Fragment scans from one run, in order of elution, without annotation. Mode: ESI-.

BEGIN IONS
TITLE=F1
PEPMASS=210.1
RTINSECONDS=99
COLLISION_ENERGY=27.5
192.0 100
END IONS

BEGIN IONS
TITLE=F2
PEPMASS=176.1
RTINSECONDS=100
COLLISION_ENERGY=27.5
131.0 1
132.1 1
148.0 6
149.0 1
159.0 1
175.9 100
END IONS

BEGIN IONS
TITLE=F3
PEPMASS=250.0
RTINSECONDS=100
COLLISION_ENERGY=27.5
78.8 80
126.1 11
136.9 4
148.9 3
170.1 10
172.6 2
177.1 22
178.2 5
180.0 100
181.1 3
205.4 10
206.1 6
227.5 37
231.0 2
232.1 13
END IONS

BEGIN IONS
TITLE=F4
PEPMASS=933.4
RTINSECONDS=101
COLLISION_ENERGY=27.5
743.4 6
744.5 2
761.4 3
841.4 2
897.3 4
898.5 4
915.4 100
916.3 41
END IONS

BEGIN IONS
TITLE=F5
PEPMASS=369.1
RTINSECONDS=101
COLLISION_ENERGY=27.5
169.1 15
181.1 20
199.0 69
202.0 72
211.1 12
217.1 4
241.2 5
243.1 76
249.1 25
261.1 52
271.1 22
279.0 22
289.1 7
296.1 15
307.1 4
309.1 7
351.3 8
352.2 100
END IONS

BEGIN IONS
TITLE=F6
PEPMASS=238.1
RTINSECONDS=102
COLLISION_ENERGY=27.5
194.1 100
END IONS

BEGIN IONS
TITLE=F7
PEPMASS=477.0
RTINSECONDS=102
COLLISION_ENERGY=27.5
194.1 22
238.0 100
END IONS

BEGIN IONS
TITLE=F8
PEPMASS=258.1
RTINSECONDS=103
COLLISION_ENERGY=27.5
100.0 15
123.9 5
124.9 39
126.1 2
130.0 10
139.0 16
167.1 12
178.0 3
196.0 37
197.0 3
201.1 5
211.1 2
214.1 20
215.2 6
239.4 12
240.1 100
241.2 13
END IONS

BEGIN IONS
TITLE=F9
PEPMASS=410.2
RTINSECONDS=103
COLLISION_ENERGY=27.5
229.1 6
273.2 6
290.1 100
291.1 5
349.1 7
365.2 3
375.2 4
392.3 28
393.1 86
394.2 7
END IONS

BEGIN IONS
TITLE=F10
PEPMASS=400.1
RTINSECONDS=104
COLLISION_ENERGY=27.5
194.1 69
238.1 3
355.6 4
356.2 100
END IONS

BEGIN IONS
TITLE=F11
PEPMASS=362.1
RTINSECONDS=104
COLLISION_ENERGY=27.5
127.0 3
180.0 12
190.1 15
234.0 100
235.1 13
238.1 8
256.1 4
263.0 2
273.1 7
343.1 4
344.1 4
END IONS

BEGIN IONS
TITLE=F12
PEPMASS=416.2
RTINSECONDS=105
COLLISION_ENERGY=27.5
124.9 100
126.0 5
158.0 4
176.0 8
218.0 5
223.1 3
230.0 26
230.9 2
290.0 24
291.0 2
372.2 4
373.3 30
374.1 27
375.1 4
397.2 2
398.1 2
399.2 10
END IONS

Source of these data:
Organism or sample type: Rattus norvegicus
MS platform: Thermo Q Exactive Orbitrap
Material: brain tissue
Method: negative mode, reversed phase C18-PFP
This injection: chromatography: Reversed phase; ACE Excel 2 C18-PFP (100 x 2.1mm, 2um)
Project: Cocaine administration and withdrawal
